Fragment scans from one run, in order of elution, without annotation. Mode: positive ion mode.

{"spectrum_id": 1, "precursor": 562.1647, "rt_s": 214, "peaks": [[307.075, 18], [446.960, 100], [447.967, 24], [456.994, 14], [486.979, 72], [487.949, 19], [497.038, 19], [503.948, 67], [504.937, 31], [514.995, 70], [515.952, 28], [528.922, 24], [543.922, 32], [544.955, 17]]}

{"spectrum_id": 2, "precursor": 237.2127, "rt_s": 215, "peaks": [[109.076, 7], [111.090, 16], [119.097, 7], [137.050, 50], [139.030, 32], [147.036, 15], [149.000, 50], [151.005, 7], [163.043, 10], [165.017, 19], [177.018, 7], [179.036, 8], [191.042, 12], [192.993, 100]]}

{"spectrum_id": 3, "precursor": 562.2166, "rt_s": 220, "peaks": [[442.984, 12], [446.885, 100], [447.934, 24], [486.931, 58], [487.990, 12], [496.965, 11], [503.927, 70], [504.915, 27], [514.936, 56], [515.945, 13], [528.913, 29], [543.931, 24], [544.963, 9], [546.898, 18]]}

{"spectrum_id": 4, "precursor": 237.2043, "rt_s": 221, "peaks": [[109.037, 16], [111.087, 15], [137.038, 51], [139.022, 34], [147.081, 7], [149.010, 29], [151.030, 8], [154.996, 11], [163.016, 11], [165.115, 11], [167.020, 8], [173.019, 8], [178.947, 7], [192.955, 100]]}

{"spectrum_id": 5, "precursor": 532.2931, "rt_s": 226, "peaks": [[277.026, 100], [278.034, 17], [475.019, 50], [476.032, 13], [488.904, 3]]}

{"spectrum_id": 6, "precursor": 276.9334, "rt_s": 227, "peaks": [[186.982, 7], [212.991, 10], [216.803, 8], [230.969, 96], [231.991, 100], [232.942, 13], [234.159, 15], [241.303, 3], [257.042, 5], [259.113, 15], [259.959, 11], [261.022, 6], [264.866, 7], [274.991, 20]]}

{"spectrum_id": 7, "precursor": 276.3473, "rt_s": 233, "peaks": [[183.177, 31], [197.959, 52], [200.897, 23], [208.084, 24], [212.929, 23], [215.803, 24], [221.084, 22], [224.116, 23], [230.973, 80], [231.973, 100], [243.055, 22], [256.757, 24], [257.004, 60], [258.961, 52]]}

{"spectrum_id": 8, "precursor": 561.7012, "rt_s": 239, "peaks": [[307.048, 100], [308.043, 12], [309.096, 6], [486.978, 4], [499.971, 4], [505.057, 4], [517.956, 11], [543.960, 7], [544.961, 7]]}

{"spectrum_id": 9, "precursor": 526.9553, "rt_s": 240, "peaks": [[222.060, 4], [237.072, 6], [242.021, 5], [272.941, 8], [273.156, 4], [307.036, 11], [400.056, 5], [401.034, 100], [401.495, 11], [481.055, 6], [507.152, 13], [508.018, 9], [510.081, 7], [510.972, 5]]}

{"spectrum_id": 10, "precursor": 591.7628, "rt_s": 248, "peaks": [[277.007, 3], [305.058, 14], [306.028, 4], [307.086, 100], [308.078, 20], [309.037, 38], [319.987, 3], [497.061, 3], [529.990, 4], [543.974, 3], [545.053, 3], [572.023, 3], [574.063, 6], [575.042, 4]]}

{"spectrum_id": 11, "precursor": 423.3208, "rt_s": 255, "peaks": [[202.967, 18], [203.962, 4], [242.995, 36], [251.058, 4], [260.998, 100], [261.971, 9], [377.084, 5], [378.053, 5], [379.073, 5], [386.055, 5], [387.096, 5], [404.040, 8], [405.182, 18], [406.016, 10]]}

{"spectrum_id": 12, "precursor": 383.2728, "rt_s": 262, "peaks": [[181.974, 16], [205.019, 44], [209.980, 13], [219.014, 7], [221.035, 100], [223.046, 20], [228.009, 38], [245.982, 24], [263.024, 7], [282.107, 22], [363.158, 9], [364.108, 20], [365.045, 24], [366.109, 29]]}

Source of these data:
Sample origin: Fungi
Acquired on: amaZon X
Preparation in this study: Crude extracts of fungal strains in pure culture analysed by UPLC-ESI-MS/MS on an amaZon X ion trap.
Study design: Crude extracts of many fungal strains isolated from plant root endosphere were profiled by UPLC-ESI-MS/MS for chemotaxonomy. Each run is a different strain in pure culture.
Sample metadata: method: UPLC-ESI-MS/MS, amaZon X; material: crude extract of pure fungal culture; setting: root endosphere isolate
Data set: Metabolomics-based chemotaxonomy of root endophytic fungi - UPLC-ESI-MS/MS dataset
